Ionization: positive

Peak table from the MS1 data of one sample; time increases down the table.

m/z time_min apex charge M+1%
100.514 0.08 5.8e0 - -
139.028 0.08 5.1e0 - -
149.962 0.10 5.1e0 - -
111.970 0.11 6.6e0 - -
135.953 0.13 1.4e1 - -
112.965 0.13 8.1e0 - -
258.902 0.14 1.0e1 - -
201.016 0.15 1.2e1 - -
141.004 0.15 5.1e0 - -
100.936 0.15 5.1e0 - -
186.968 0.16 2.8e1 - -
139.970 0.19 1.9e1 - -
118.952 0.21 1.2e1 - -
143.964 0.25 2.1e1 - -
114.972 0.25 9.1e0 - -
117.944 0.26 2.0e1 - -
111.983 0.26 5.1e0 - -
139.969 0.29 1.8e1 - -
135.951 0.29 1.4e1 - -
117.939 0.35 1.9e1 - -
241.895 0.36 1.0e1 - -
155.007 0.37 2.0e1 - -
100.936 0.38 5.8e0 - -
128.958 0.39 2.0e1 - -
118.949 0.40 1.0e1 - -
128.954 0.41 2.6e1 - -
155.012 0.41 2.2e1 - -
163.948 0.41 5.1e0 - -
129.040 0.43 5.1e0 - -
143.962 0.44 2.1e1 - -
156.021 0.44 5.1e0 - -
186.965 0.45 1.7e1 - -
114.976 0.45 7.1e0 - -
102.020 0.45 5.1e0 - -
186.969 0.47 2.0e1 - -
111.977 0.47 5.1e0 - -
201.025 0.50 8.1e0 - -
158.970 0.51 3.6e1 - -
115.966 0.51 5.1e0 - -
117.938 0.52 1.3e1 - -
107.076 0.52 5.1e0 - -
130.974 0.55 2.5e1 - -
155.008 0.58 2.6e1 - -
128.957 0.59 2.7e1 - -
145.935 0.59 1.6e1 - -
105.968 0.60 5.1e0 - -
158.966 0.62 4.1e1 - -
241.893 0.62 9.8e0 - -
107.961 0.63 7.1e0 - -
142.970 0.63 1.8e1 - -
117.940 0.64 1.5e1 - -
146.942 0.64 6.1e0 - -
101.969 0.64 5.1e0 - -
135.949 0.65 1.3e1 - -
525.918 0.70 4.1e1 - -
149.960 0.70 2.6e1 - -
869.842 0.70 1.9e1 - -
124.051 0.70 1.3e1 - -
475.792 0.71 4.6e1 - -
614.883 0.71 4.2e1 - -
117.951 0.71 3.9e1 - -
612.896 0.71 3.7e1 - -
110.270 0.71 3.0e1 - -
786.823 0.71 2.6e1 - -
500.909 0.71 2.5e1 - -
367.890 0.71 2.4e1 - -
871.822 0.71 2.2e1 - -
497.917 0.71 2.0e1 - -
870.836 0.71 1.8e1 - -
157.041 0.71 1.3e1 - -
100.028 0.72 4.1e1 - -
529.872 0.72 4.1e1 - -
171.074 0.72 4.0e1 - -
450.913 0.72 3.4e1 - -
172.072 0.72 2.7e1 - -
185.970 0.72 2.6e1 - -
115.995 0.72 2.6e1 - -
756.836 0.72 2.3e1 - -
513.810 0.72 1.9e1 - -
452.913 0.73 3.2e1 - -
589.806 0.74 1.4e1 - -
186.963 0.74 1.3e1 - -
545.751 0.79 4.1e1 - -
116.044 0.88 2.2e1 - -
1189.432 0.93 3.9e1 - -
115.045 0.93 3.5e1 - -
189.044 0.93 2.8e1 - -
133.068 0.93 2.2e1 - -
146.099 0.94 4.0e1 - -
109.034 0.94 3.9e1 - -
143.042 0.94 1.4e1 - -
1032.313 0.95 3.7e1 - -
777.138 0.96 3.6e1 - -
1141.247 0.96 2.1e1 - -
102.059 0.96 1.5e1 - -
553.066 0.97 3.5e1 - -
531.076 0.97 3.2e1 - -
457.026 0.97 2.3e1 - -
861.134 0.97 2.2e1 - -
332.149 0.97 1.8e1 - -
797.137 0.98 4.6e1 - -
433.029 0.98 2.2e1 - -
486.048 0.98 1.5e1 - -
1246.141 0.98 1.3e1 - -
643.194 0.99 1.2e1 - -
102.096 1.00 1.2e1 - -
738.163 1.01 2.9e1 - -
229.163 1.01 2.5e1 - -
279.055 1.01 2.3e1 - -
860.139 1.01 1.5e1 - -
519.020 1.02 2.5e1 - -
501.052 1.02 2.0e1 - -
145.056 1.02 2.0e1 - -
222.948 1.02 1.9e1 - -
147.082 1.03 2.5e1 - -
129.020 1.03 1.6e1 - -
439.037 1.03 6.1e0 - -
494.014 1.04 1.6e1 - -
314.988 1.05 1.7e1 - -
324.020 1.07 1.1e1 - -
138.060 1.09 8.9e0 - -
163.063 1.09 5.1e0 - -
128.957 1.10 1.0e1 - -
215.977 1.10 6.1e0 - -
102.062 1.11 1.0e1 - -
490.196 1.11 8.1e0 - -
205.125 1.11 7.1e0 - -
145.973 1.11 6.1e0 - -
141.964 1.12 2.4e1 - -
205.959 1.12 2.1e1 - -
115.040 1.12 1.8e1 - -
368.018 1.12 1.3e1 - -
113.029 1.12 2.9e1 - -
113.971 1.12 1.7e1 - -
115.044 1.12 1.6e1 - -
394.995 1.12 1.1e1 - -
322.977 1.13 2.7e1 - -
348.084 1.13 1.1e1 - -
397.046 1.14 1.0e1 - -
303.023 1.14 8.1e0 - -
149.070 1.14 6.1e0 - -
143.038 1.15 2.5e1 - -
348.985 1.15 8.1e0 - -
139.046 1.16 1.2e1 - -
125.026 1.17 2.2e1 - -
143.042 1.18 3.0e1 - -
141.967 1.18 3.0e1 - -
244.000 1.18 1.7e1 - -
314.982 1.18 1.2e1 - -
138.060 1.19 7.9e0 - -
163.064 1.19 6.1e0 - -
143.969 1.20 1.0e1 - -
314.075 1.20 8.8e0 - -
293.073 1.22 5.1e0 - -
115.045 1.23 1.8e1 - -
113.027 1.23 1.7e1 - -
202.955 1.23 7.1e0 - -
102.061 1.23 5.1e0 - -
110.007 1.23 5.1e0 - -
113.972 1.23 2.5e1 - -
141.963 1.25 4.4e1 - -
365.104 1.26 2.2e1 - -
101.022 1.26 6.4e0 - -
264.029 1.28 1.1e1 - -
136.064 1.31 2.7e1 - -
169.995 1.31 1.3e1 - -
146.100 1.32 4.0e1 - -
259.966 1.32 1.1e1 - -
124.044 1.33 2.0e1 - -
102.060 1.33 6.1e0 - -
113.968 1.34 2.7e1 - -
329.950 1.34 1.1e1 - -
261.057 1.36 1.2e1 - -
129.021 1.36 1.0e1 - -
130.971 1.37 1.8e1 - -
148.068 1.37 1.7e1 - -
107.076 1.40 6.1e0 - -
128.953 1.40 1.6e1 - -
175.032 1.41 1.6e1 - -
202.966 1.41 6.7e0 - -
104.059 1.42 2.7e1 - -
102.061 1.42 1.1e1 - -
434.979 1.44 1.2e1 - -
127.041 1.44 8.4e0 - -
158.967 1.45 1.7e1 - -
431.979 1.45 1.2e1 - -
201.959 1.47 1.2e1 - -
347.968 1.48 2.3e1 - -
148.070 1.48 2.2e1 - -
118.089 1.48 1.1e1 - -
244.997 1.49 3.0e1 - -
147.086 1.49 1.1e1 - -
453.001 1.50 3.2e1 - -
492.905 1.51 7.1e0 - -
203.068 1.51 7.1e0 - -
102.096 1.51 2.1e1 - -
189.132 1.51 1.8e1 - -
683.937 1.51 1.5e1 - -
322.006 1.51 9.8e0 - -
215.024 1.52 3.3e1 - -
175.031 1.52 3.0e1 - -
874.953 1.52 1.4e1 - -
382.026 1.52 1.0e1 - -
231.001 1.53 3.9e1 - -
147.035 1.53 3.4e1 - -
186.082 1.53 1.2e1 - -
112.971 1.53 6.1e0 - -
263.964 1.54 3.0e1 - -
287.989 1.54 2.9e1 - -
261.074 1.54 1.0e1 - -
263.023 1.56 7.1e0 - -
102.093 1.56 1.4e1 - -
175.122 1.56 9.7e0 - -
229.161 1.57 3.3e1 - -
346.125 1.57 1.3e1 - -
186.977 1.59 7.9e0 - -
117.947 1.59 6.1e0 - -
153.049 1.60 1.4e1 - -
143.961 1.62 1.2e1 - -
120.071 1.62 7.1e0 - -
148.062 1.62 7.1e0 - -
215.965 1.62 6.1e0 - -
102.097 1.63 2.0e1 - -
211.975 1.63 1.7e1 - -
104.111 1.63 1.5e1 - -
113.970 1.64 3.7e1 - -
157.027 1.64 1.4e1 - -
202.958 1.65 6.1e0 - -
182.088 1.66 1.3e1 - -
127.041 1.66 1.1e1 - -
101.024 1.66 6.1e0 - -
118.951 1.66 5.1e0 - -
113.034 1.66 5.1e0 - -
185.951 1.70 1.1e1 - -
337.092 1.70 1.0e1 - -
102.053 1.70 6.1e0 - -
139.962 1.71 6.1e0 - -
148.069 1.72 8.1e0 - -
202.966 1.73 8.1e0 - -
292.140 1.74 1.0e1 - -
207.052 1.74 8.1e0 - -
184.997 1.74 7.1e0 - -
143.965 1.76 1.7e1 - -
185.993 1.76 9.1e0 - -
305.992 1.77 1.3e1 - -
128.960 1.78 1.9e1 - -
124.056 1.79 2.1e1 - -
158.015 1.79 5.1e0 - -
121.069 1.80 1.8e1 - -
514.137 1.81 4.6e1 - -
158.972 1.81 3.2e1 - -
385.097 1.81 2.7e1 - -
190.073 1.81 1.5e1 - -
130.971 1.82 1.6e1 - -
125.030 1.82 5.1e0 - -
145.025 1.83 1.0e1 - -
117.935 1.84 6.9e0 - -
128.955 1.85 1.7e1 - -
186.963 1.85 1.2e1 - -
114.976 1.85 1.0e1 - -
113.967 1.87 3.2e1 - -
119.053 1.87 2.6e1 - -
666.078 1.88 1.7e1 - -
275.025 1.89 1.8e1 - -
290.992 1.89 3.7e1 - -
484.138 1.89 3.2e1 - -
217.960 1.89 2.7e1 - -
361.008 1.89 1.4e1 - -
290.146 1.89 1.2e1 - -
409.099 1.89 7.5e0 - -
143.125 1.89 7.1e0 - -
241.163 1.92 4.0e1 - -
170.050 1.92 3.9e1 - -
169.018 1.93 3.9e1 - -
158.969 1.93 2.9e1 - -
322.089 1.93 1.8e1 - -
155.010 1.94 2.1e1 - -
320.029 1.94 1.2e1 - -
281.972 1.94 5.1e0 - -
130.972 1.95 2.0e1 - -
398.222 1.95 8.3e0 - -
229.982 1.95 6.1e0 - -
462.279 1.96 9.7e0 - -
263.043 1.96 7.1e0 - -
185.953 1.99 9.3e0 - -
229.168 2.00 2.6e1 - -
114.977 2.00 9.1e0 - -
158.968 2.00 2.8e1 - -
102.956 2.00 6.1e0 - -
113.969 2.02 3.8e1 - -
127.039 2.03 8.1e0 - -
121.124 2.03 5.1e0 - -
102.093 2.05 1.3e1 - -
193.136 2.05 9.1e0 - -
145.933 2.09 7.1e0 - -
142.962 2.09 7.1e0 - -
111.024 2.10 1.0e1 - -
242.167 2.10 7.1e0 - -
186.961 2.11 1.4e1 - -
158.967 2.11 3.7e1 - -
334.173 2.13 3.4e1 - -
107.074 2.13 6.1e0 - -
143.969 2.14 1.1e1 - -
306.174 2.15 7.1e0 - -
115.969 2.16 1.1e1 - -
478.117 2.17 2.3e1 - -
128.960 2.18 2.8e1 - -
130.971 2.18 2.3e1 - -
111.024 2.19 1.5e1 - -
145.973 2.20 5.1e0 - -
126.970 2.20 5.1e0 - -
229.977 2.21 7.1e0 - -
158.013 2.22 9.5e0 - -
317.202 2.22 7.1e0 - -
150.060 2.22 2.3e1 - -
201.013 2.23 1.2e1 - -
152.068 2.23 5.8e0 - -
158.965 2.24 4.3e1 - -
182.984 2.24 1.6e1 - -
100.512 2.24 7.5e0 - -
183.988 2.24 5.1e0 - -
112.962 2.25 8.1e0 - -
130.020 2.25 6.1e0 - -
117.942 2.27 7.1e0 - -
121.032 2.27 9.1e0 - -
107.078 2.28 9.1e0 - -
114.976 2.29 8.1e0 - -
110.024 2.29 8.0e0 - -
253.126 2.30 1.2e1 - -
109.034 2.31 1.1e1 - -
142.978 2.31 1.1e1 - -
157.038 2.31 6.4e0 - -
490.152 2.31 5.0e0 - -
130.973 2.35 2.5e1 - -
283.139 2.35 2.4e1 - -
117.961 2.35 8.1e0 - -
128.956 2.36 3.4e1 - -
158.007 2.36 5.5e0 - -
236.952 2.37 5.1e0 - -
348.170 2.38 5.0e0 - -
179.059 2.38 1.7e1 - -
110.018 2.39 7.1e0 - -
217.163 2.40 4.0e1 - -
155.011 2.40 2.1e1 - -
535.135 2.40 1.4e1 - -
130.057 2.40 5.1e0 - -
128.960 2.42 3.5e1 - -
169.056 2.44 3.3e1 - -
372.023 2.45 6.1e0 - -
139.033 2.45 6.1e0 - -
130.011 2.45 5.1e0 - -
166.096 2.46 9.1e0 - -
130.975 2.47 2.5e1 - -
186.961 2.47 1.5e1 - -
128.957 2.48 3.5e1 - -
155.007 2.48 2.5e1 - -
452.181 2.49 1.9e1 - -
116.074 2.49 1.1e1 - -
130.971 2.50 2.0e1 - -
135.957 2.51 5.1e0 - -
107.074 2.51 5.1e0 - -
219.981 2.52 3.1e1 - -
114.977 2.52 1.3e1 - -
103.058 2.55 3.8e1 - -
149.070 2.56 2.4e1 - -
107.056 2.56 2.2e1 - -
185.988 2.58 9.1e0 - -
179.076 2.59 2.8e1 - -
159.976 2.59 7.5e0 - -
311.140 2.60 4.0e1 - -
137.067 2.60 2.6e1 - -
434.168 2.60 4.4e1 - -
102.097 2.62 2.3e1 - -
100.511 2.62 5.1e0 - -
111.985 2.64 1.0e1 - -
261.054 2.66 2.8e1 - -
318.209 2.66 1.5e1 - -
186.964 2.66 2.1e1 - -
245.014 2.66 6.5e0 - -
433.214 2.68 1.2e1 - -
169.977 2.68 5.1e0 - -
123.056 2.70 9.1e0 - -
442.166 2.70 5.1e0 - -
202.114 2.71 3.8e1 - -
149.968 2.71 5.1e0 - -
404.158 2.71 3.5e1 - -
111.022 2.71 1.7e1 - -
169.987 2.73 1.2e1 - -
132.114 2.73 6.1e0 - -
522.246 2.74 5.1e0 - -
279.148 2.75 2.6e1 - -
112.969 2.75 7.5e0 - -
172.008 2.75 4.9e0 - -
140.999 2.75 4.7e0 - -
201.009 2.76 1.9e1 - -
112.084 2.76 5.1e0 - -
229.127 2.77 9.1e0 - -
139.998 2.77 5.6e0 - -
404.163 2.77 3.1e1 - -
259.054 2.78 2.5e1 - -
